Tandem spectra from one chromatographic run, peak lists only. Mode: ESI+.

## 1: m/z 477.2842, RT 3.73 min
strong (>30%): 187.1482 120.0853 116.0751
medium (5-30%): 263.1426 215.1428 188.1511 264.1459 86.1018
weak (<5%): 142.1271 121.0884 101.0755 216.1461 143.1232 362.2098

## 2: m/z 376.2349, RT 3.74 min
strong (>30%): 263.1423
medium (5-30%): 120.0857 70.0710 86.1015 264.1454 217.1392 183.1533 166.0912 172.1196
weak (<5%): 211.1485 219.1532 104.0579 229.1592 185.1685 149.0643 279.1748 72.0858

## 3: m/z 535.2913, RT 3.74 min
strong (>30%): 245.1532 263.1424 132.0697 116.0752 120.0852 273.1474 225.1635
medium (5-30%): 253.1579 86.1016 246.1560 130.0909 243.1736 264.1457 112.0795 86.0651 274.1508
weak (<5%): 133.0727 227.1439 226.1668 159.0808 271.1684 136.0804

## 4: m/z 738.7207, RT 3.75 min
strong (>30%): 263.1420 420.2115 215.1424 86.1020 376.2250 551.2594 389.7004 519.2790 666.3464 439.2330 187.1490 664.3439 477.2752 305.1876
medium (5-30%): 120.0849 147.1176 177.0597 390.1980 301.1179 425.2362 667.3549 362.2084

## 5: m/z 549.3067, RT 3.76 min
strong (>30%): 146.0856 259.1688 263.1430 287.1638 116.0755
medium (5-30%): 120.0853 239.1790 100.0806 260.1711 267.1751 147.0891 264.1459 86.1013 288.1678 434.2313
weak (<5%): 213.1627 241.1582 144.1054 156.0717 414.2400 166.0550 240.1823

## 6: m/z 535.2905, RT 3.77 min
strong (>30%): 245.1533 263.1428 132.0701 116.0755 120.0853 225.1639 273.1476
medium (5-30%): 253.1576 86.1016 130.0905 246.1566 243.1732 264.1461 112.0807 533.2628 226.1680 136.0795 271.1682
weak (<5%): 121.0876 86.0657 227.1412 254.1611

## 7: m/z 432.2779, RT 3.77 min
strong (>30%): 136.0803 120.0850 86.1015 279.1007 273.1277 147.1168 159.0968
medium (5-30%): 110.0760 187.1114 215.1067 260.1997 130.0908 378.1689 173.1330 129.1068 84.0866 294.1570 251.1066 195.0902 249.1653 261.1591 170.0639

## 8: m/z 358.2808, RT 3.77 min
strong (>30%): 86.1019 199.1850
medium (5-30%): 245.1892 132.1062 147.1198 120.0855 87.1069 200.1875 130.0892
weak (<5%): 133.1053 227.1784 137.0640 110.0756 93.0747 204.0673 187.1505 130.0724 131.0565 84.0874 105.0756 145.1048 96.0485

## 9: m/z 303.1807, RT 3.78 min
strong (>30%): 180.1068
medium (5-30%): 124.0798 120.0845 138.0936 133.0666 133.1063 181.1101 110.0754 105.0738 104.0617 96.0852 107.0541 163.1132 149.1006 119.0902 191.1112 81.0743 142.0741 145.1062 162.0963 95.0899 121.0900

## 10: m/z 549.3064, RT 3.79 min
strong (>30%): 146.0855 259.1687 263.1424 287.1632 116.0749
medium (5-30%): 120.0853 239.1789 100.0807 260.1718 267.1737 147.0884 86.1018 264.1454
weak (<5%): 288.1661 434.2330 241.1591 144.1062 240.1818 213.1643 257.1903 126.0956 414.2418

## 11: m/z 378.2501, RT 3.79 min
strong (>30%): 120.0853 86.1012 185.1696 263.1427
medium (5-30%): 72.0862 70.0704 166.0916 279.1738 219.1542 217.1402 229.1578 149.0639 121.0884 172.1187 264.1465 183.1542
weak (<5%): 87.1059 186.1705 233.1690 110.0753 104.0583 169.1360

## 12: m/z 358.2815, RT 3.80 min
strong (>30%): 86.1013 199.1853
medium (5-30%): 245.1890 130.0914 132.1071 87.1044 120.0858 200.1886
weak (<5%): 137.0661 147.1203 227.1806 105.0773 110.0764 121.0863 188.1455 107.0546 91.0591 103.0579 187.1493 131.0907

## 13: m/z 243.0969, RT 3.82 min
strong (>30%): 172.0910 198.0703 216.0803
medium (5-30%): 170.0755 145.0800 200.0856 130.0695 173.0944 199.0730 118.0695 157.0702 217.0832 103.0593
weak (<5%): 190.1007 197.0867 182.0757 171.0793 146.0828

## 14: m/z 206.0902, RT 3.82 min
strong (>30%): 146.0645 128.0539
medium (5-30%): 132.0490 147.0679
weak (<5%): 118.0698 129.0563

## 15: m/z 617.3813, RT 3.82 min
strong (>30%): 244.1326
medium (5-30%): 233.1685 261.1634 147.0808 245.1354 120.0854 86.1017 357.2155
weak (<5%): 227.1055 234.1714 262.1675 130.0542 540.0093 215.1426 70.0713 229.1589

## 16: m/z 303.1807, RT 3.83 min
strong (>30%): 180.1063 124.0812
medium (5-30%): 181.1090 121.0912 257.1311 138.0978 145.1068 120.0865 243.1163 137.0662 121.0687 110.0775 162.0954 131.0906 96.0862
weak (<5%): 166.0651 93.0757 147.1219 135.1200 301.0723 214.1232 258.1124

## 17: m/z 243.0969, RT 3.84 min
strong (>30%): 172.0910 198.0696 216.0801 170.0750
medium (5-30%): 145.0791 130.0699 200.0867 199.0734 118.0690 173.0933 157.0689 103.0595
weak (<5%): 171.0775 217.0875 225.0813 199.1010 156.0817 190.1037 86.1006 116.0538 197.0861 119.0901

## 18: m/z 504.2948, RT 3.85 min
strong (>30%): 263.1420 214.1587 197.1329
medium (5-30%): 238.0774 196.1481 264.1457 148.0077 70.0708 86.1009 120.0852 129.0700 169.1379 444.1695 159.0951 141.0702 224.1444 242.1536 136.0809 152.1125 229.1581 180.0373
weak (<5%): 215.1615

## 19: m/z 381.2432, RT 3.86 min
strong (>30%): 120.0856 86.1012 180.1066 200.1438 185.1701
medium (5-30%): 220.1368 183.1165 228.1369 305.1641 237.1631 158.0984 159.1218 110.0746 151.0797 175.1207 72.0852 157.1040 121.0879 322.1891 147.1196 155.1219 121.1041

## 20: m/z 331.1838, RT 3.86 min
strong (>30%): 259.1558
medium (5-30%): 86.1022 157.1386 110.0763 130.0711 225.0966 159.1199 120.0861 107.0915 287.2020 273.1707 143.0885 131.0907 105.0773 147.1206 259.1233 259.2097 166.0673 269.1930 119.0884 171.1212 239.1805

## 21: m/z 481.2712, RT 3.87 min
strong (>30%): 356.2458 126.0266 85.0340 231.1620
medium (5-30%): 149.1369 357.2506 302.1454 269.1777 167.1479 120.0851 355.2625 187.1481 144.1062 315.1836 320.1552 180.1063 297.1730 86.1016 213.1533 215.1440 156.0807 188.1511

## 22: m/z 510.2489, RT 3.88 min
strong (>30%): 357.2279 331.2145 260.0585 273.1719 215.1317 188.0383 120.0848 376.1433
medium (5-30%): 434.1847 286.0709 184.0769 157.9935 358.2330 86.1013 136.0801 180.1068 318.0981 328.1216 231.0718 492.2315 255.1601 201.1278

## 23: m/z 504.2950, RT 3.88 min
strong (>30%): 238.0782 263.1427 173.1328 120.0854 229.1589 148.0079 86.1020
medium (5-30%): 180.0352 136.0797 197.1330 152.0434 159.0959 239.0813 214.1575 201.1278 108.0160 70.0706 166.0598 243.1400 129.0693 110.0752 116.0746

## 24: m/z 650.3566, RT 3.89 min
strong (>30%): 247.1324 360.2159
medium (5-30%): 388.2135 263.1414 248.1356 213.1624 116.0756 535.2772 100.0804 342.2058 159.0957 250.1327 120.0853 229.1218 136.0803 274.1420 86.1024 370.2002 316.1894 241.1578 361.2196 264.1462

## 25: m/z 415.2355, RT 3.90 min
strong (>30%): 220.1370 250.1473 137.0640 237.1637 267.1739
medium (5-30%): 107.0534 221.1397 251.1515 149.0639 179.0743 72.0865 238.1658 138.0680 268.1773 86.1017 188.0752
weak (<5%): 120.0846 143.1216 116.0761 108.0572 178.0912 159.0954

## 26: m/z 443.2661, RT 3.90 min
strong (>30%): 206.1216 295.2050
medium (5-30%): 278.1785 130.1273 107.0542 207.1246 277.1947 296.2082
weak (<5%): 173.1333 136.0813 120.0858 279.1817 86.1019 185.1690 149.0630

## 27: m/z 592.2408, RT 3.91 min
strong (>30%): 209.1359 333.2246 476.2489 351.2354
medium (5-30%): 458.2386 477.2520 334.2284 210.1396 227.1465 126.0259 352.2376 315.2135 478.2512 293.1943 199.1519 494.2594 120.0853 208.0674 197.1355 86.1026
weak (<5%): 263.1424 459.2412

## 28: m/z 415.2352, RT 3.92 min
strong (>30%): 220.1369 137.0639 250.1472 237.1637 267.1737 107.0536
medium (5-30%): 221.1403 251.1510 72.0867 149.0639 179.0739 238.1659 138.0672 268.1782
weak (<5%): 120.0852 108.0578 178.0907 151.0792

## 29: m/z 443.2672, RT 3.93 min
strong (>30%): 206.1212 295.2047
medium (5-30%): 130.1272 278.1787 107.0535 207.1241 277.1944 136.0800 296.2078
weak (<5%): 149.0636 279.1815 86.1013 120.0851 185.1684 173.1323 213.1635

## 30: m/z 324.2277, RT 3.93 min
strong (>30%): 133.1060 131.0896 149.1003 147.1204 105.0742 86.1016
medium (5-30%): 175.1149 151.0790 151.1161 119.0884 193.1274 91.0600 132.1051 109.0688 134.1084 107.0900 93.0746 157.1052 107.0548 121.1057 129.0733 117.0755

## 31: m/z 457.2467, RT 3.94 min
strong (>30%): 206.1214 229.1582 309.1841 126.0957
medium (5-30%): 144.1063 292.1588 107.0539 86.1012 143.1215 207.1249 199.1850 291.1726 230.1605 70.0712 310.1867 187.1466 227.1784 125.1107 149.0643 293.1601
weak (<5%): 98.0652 116.0751

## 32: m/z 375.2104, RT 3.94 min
strong (>30%): 303.1805
medium (5-30%): 304.1839
weak (<5%): 86.1019 120.0855 245.1414 317.1927 305.1848

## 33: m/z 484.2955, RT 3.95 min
strong (>30%): 206.1212 318.2204 336.2303
medium (5-30%): 277.1935 484.3017 207.1246 319.2116 107.0537 337.2349 482.2869 171.1529 114.0955 180.1057 86.1008 278.1979
weak (<5%): 156.0813 110.0747 205.1361 438.2995 149.0632 157.1370 243.1388

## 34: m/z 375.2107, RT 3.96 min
strong (>30%): 303.1802
medium (5-30%): 304.1832 120.0857 263.1432
weak (<5%): 210.1299 273.1645 70.0717 322.2787 245.1393 86.1014 129.1056 340.3004 305.1893 144.0843

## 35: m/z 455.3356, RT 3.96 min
strong (>30%): 229.1584 206.1210 199.1845
medium (5-30%): 86.1015 227.1786 218.0851 116.0753 230.1611 309.1841 70.0716 110.0765 200.1878 126.0955 292.1596 120.0854 143.1222 144.1069 107.0543 183.1499 207.1278
weak (<5%): 187.1477 84.0864

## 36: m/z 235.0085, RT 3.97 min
strong (>30%): 164.0200 193.9767 191.0326 177.0155 207.9941
medium (5-30%): 125.0099 97.0153 207.0079 59.0013 176.0074 194.9844 203.0301 174.0261 175.0813 207.9721

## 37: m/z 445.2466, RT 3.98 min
strong (>30%): 250.1472 267.1737 137.0639
medium (5-30%): 251.1503 179.0741 268.1770 138.0674 72.0863

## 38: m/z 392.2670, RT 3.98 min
strong (>30%): 86.1012 120.0853 199.1840
medium (5-30%): 279.1742 377.2827 233.1682 390.1838 318.1649 317.1599 359.2722 166.0910 121.0897 189.0945 235.0003 389.1830
weak (<5%): 342.2425 149.0658 137.0635 280.1806 109.1071 175.0809 161.1385

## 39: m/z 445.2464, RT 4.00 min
strong (>30%): 250.1472 137.0640 267.1737
medium (5-30%): 251.1505 179.0744 268.1772 72.0863 138.0672
weak (<5%): 249.1641

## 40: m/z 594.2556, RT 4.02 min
strong (>30%): 478.2642 335.2401 460.2538
medium (5-30%): 479.2676 208.0674 353.2504 336.2434 461.2571 126.0266 227.1468 317.2298 253.1620 480.2656 352.1612 354.2534
weak (<5%): 229.1622 462.2570 378.1755 496.2752 199.1520 225.1684 209.1366

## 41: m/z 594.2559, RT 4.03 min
strong (>30%): 478.2641 335.2400 460.2540 479.2676
medium (5-30%): 208.0676 353.2504 336.2431 461.2569 126.0264 227.1464 317.2292 253.1624 480.2658 352.1610 229.1612 354.2541 462.2553 378.1756
weak (<5%): 235.1516 496.2751 199.1517 209.1363

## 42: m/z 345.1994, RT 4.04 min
strong (>30%): 273.1707
medium (5-30%): 274.1746
weak (<5%): 228.0531 145.1042 159.1198 275.1763 130.0693 121.1060 107.0900 107.0531 131.0728 133.1068 161.1353 147.1194

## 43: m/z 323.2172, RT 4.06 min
strong (>30%): 131.0746
medium (5-30%): 103.0799 59.0571 85.0707 160.0786 121.1070 133.1084 107.0528 132.0809 164.0761 138.0944 147.0495 182.1225 147.1202
weak (<5%): 105.0766 130.0695 133.0725 151.1175 135.0853 137.0633 107.0894 145.1005

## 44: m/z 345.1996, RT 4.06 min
strong (>30%): 273.1705
medium (5-30%): 274.1743
weak (<5%): 267.2086 215.1289

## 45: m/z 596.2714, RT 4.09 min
strong (>30%): 462.2696 337.2560
medium (5-30%): 463.2728 126.0263 319.2450 338.2588 227.1467 208.0676 480.2798 464.2703 209.1364 213.1676 199.1517
weak (<5%): 227.1835 320.2486 159.1211 352.1602 241.1992 478.2641 335.2392 229.1621 481.2829

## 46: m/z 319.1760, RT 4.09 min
strong (>30%): 148.0800 194.0849 166.0905
medium (5-30%): 134.0645 149.0852 176.0748 135.0721 195.0881 131.0756 136.0788 259.1465 167.0928 106.0690
weak (<5%): 177.0820 124.0812 132.0853 231.1533 159.1195 103.0805 273.1634 108.0840 105.0748

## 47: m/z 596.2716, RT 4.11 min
strong (>30%): 462.2694 337.2553
medium (5-30%): 463.2725 126.0264 319.2451 338.2590 227.1466 208.0677 480.2795 464.2703 213.1674 209.1356 199.1518
weak (<5%): 227.1834 159.1215 320.2491 241.1985 352.1602 211.1512 228.1499 354.1757 481.2826

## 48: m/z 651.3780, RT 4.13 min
strong (>30%): 359.1998 387.1935 264.1264 282.1378 341.1886 229.1583
medium (5-30%): 500.2781 369.1831 405.2056 339.1737 311.1789 516.1874 377.2106 452.2579 552.2106 482.2692 360.2030 534.1987 518.2863 261.1624 212.1328 395.2211

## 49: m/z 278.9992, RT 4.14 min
strong (>30%): 189.0154 181.9765 232.9871 235.0024
medium (5-30%): 260.9814 177.0155 193.9765 190.0178 233.9908
weak (<5%): 176.0082 182.9785 191.0124 236.0073 183.9725 162.0050

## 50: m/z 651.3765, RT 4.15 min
strong (>30%): 267.1738 359.1994 250.1464 387.1929 264.1268
medium (5-30%): 369.1827 282.1362 263.1432 229.1580 341.1872 552.2077 311.1780 389.1569 534.1994 516.1899 86.1019 303.1366 116.0742 500.2774 231.0677 167.0731 452.2585

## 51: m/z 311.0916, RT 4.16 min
strong (>30%): 156.0811 156.0155 108.0489
medium (5-30%): 92.0544 154.0653 245.1067 218.0268 155.0728 173.0624 157.0838
weak (<5%): 230.0834 141.0573 127.0540 110.0651 157.0180 109.0518 125.0626

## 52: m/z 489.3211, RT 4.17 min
strong (>30%): 233.1685 120.0852 261.1631 86.1016
medium (5-30%): 116.0749 229.1582 234.1716 262.1658
weak (<5%): 121.0878 345.1473 199.1852 349.1437 168.0705 374.2461 230.1616 138.0957

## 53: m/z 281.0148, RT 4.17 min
strong (>30%): 235.0028 189.0157 177.0161 278.9928
medium (5-30%): 181.9763 232.9867 193.9768 236.0063 260.9834 236.9986 190.0188
weak (<5%): 194.9806 178.0181 233.9921 105.0049 86.9945 191.0133 191.0301

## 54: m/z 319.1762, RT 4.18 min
strong (>30%): 148.0800 194.0851 166.0906
medium (5-30%): 134.0640 176.0746 149.0852 136.0795 164.0750 135.0721 195.0868 124.0797 167.0925 106.0694 138.0955
weak (<5%): 132.0853 259.1486 177.0792 273.1589 150.0952 120.0848 178.0905 152.0751

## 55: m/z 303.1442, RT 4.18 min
strong (>30%): 146.0637
medium (5-30%): 180.1061 257.1323 229.1387 147.0684 148.0811 243.1186 174.0607 285.1261 128.0540
weak (<5%): 255.1157 119.0904 181.1125 95.0892 241.1000 86.1019 147.1190 201.1422 215.0829 124.0786 159.1211 96.0858

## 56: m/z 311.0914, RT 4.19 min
strong (>30%): 156.0810 108.0490 156.0153
medium (5-30%): 92.0544 245.1075 154.0656 218.0265 155.0725 157.0837 173.0620
weak (<5%): 230.0840 141.0574 127.0548 110.0643 125.0622 249.9899 109.0515 157.0184 265.0133

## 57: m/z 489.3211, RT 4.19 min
strong (>30%): 233.1679 263.1420 120.0853 86.1017 261.1627
medium (5-30%): 116.0749 229.1588 264.1452 234.1705 199.1842 70.0709 302.1530 159.0962 121.0890 170.0646 262.1655 345.1474 227.1773
weak (<5%): 166.0908 168.0700 217.1365 87.1037

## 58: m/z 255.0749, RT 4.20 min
strong (>30%): 199.0783 137.0268 227.0727 181.0689
medium (5-30%): 153.0739 237.0578 171.0864 91.0584 200.0820 157.0683 145.0325 152.0668 128.0651 129.0730 119.0529 209.0639 184.0553 149.0258 182.0740
weak (<5%): 138.0330 228.0751 198.0734

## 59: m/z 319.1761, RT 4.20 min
strong (>30%): 148.0803 150.0955 194.0857 136.0801 168.1043 166.0900 108.0856
medium (5-30%): 178.0911 126.0955 149.0857 134.0643 176.0750 196.1003 164.0753 135.0739 83.0920 195.0898 145.1050 124.0816 106.0703 152.0739 167.0901

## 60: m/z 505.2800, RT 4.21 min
strong (>30%): 382.2612 221.1571 126.0264 120.0849
medium (5-30%): 203.1460 383.2652 144.1057 175.1519 185.1361 381.2762 85.0330 435.2601 346.1689 86.1018 116.0742 119.0891 263.1446 137.1008 123.0855 162.1159 243.1375 215.1430

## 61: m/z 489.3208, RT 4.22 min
strong (>30%): 263.1423
medium (5-30%): 86.1014 264.1453 233.1682 70.0709 120.0852 199.1844 261.1628
weak (<5%): 116.0752 229.1588 166.0903 159.0959 234.1724 227.1796 302.1535 217.1369

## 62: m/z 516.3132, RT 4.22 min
strong (>30%): 126.0260 462.2701 337.2554
medium (5-30%): 355.2654 480.2805 161.1369 463.2735 319.2452 159.1204 338.2600 208.0670 199.1520 213.1678 229.1593 147.1212 300.1290 230.1625 481.2822 175.1529 227.1457 185.1357 177.1306

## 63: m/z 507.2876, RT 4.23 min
strong (>30%): 382.2615 221.1576 126.0258
medium (5-30%): 120.0851 383.2647 203.1475 144.1056 435.2569 175.1510 85.0335 381.2784 185.1365 119.0889 137.0998 346.1721 229.1576 86.1003 162.1186 222.1597 123.0854 121.1056 323.1885

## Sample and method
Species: Mus musculus
Instrument: impact
Study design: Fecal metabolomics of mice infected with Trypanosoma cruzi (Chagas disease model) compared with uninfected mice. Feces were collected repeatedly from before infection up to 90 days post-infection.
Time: day 14 post-infection
Health: healthy
Infection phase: post
Material: feces
Latitude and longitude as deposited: 32.84 N, 117.26 W
Extract: 50% methanol
Method: LC-MS C18 positive ESI, maXis Impact
Treatment: uninfected control
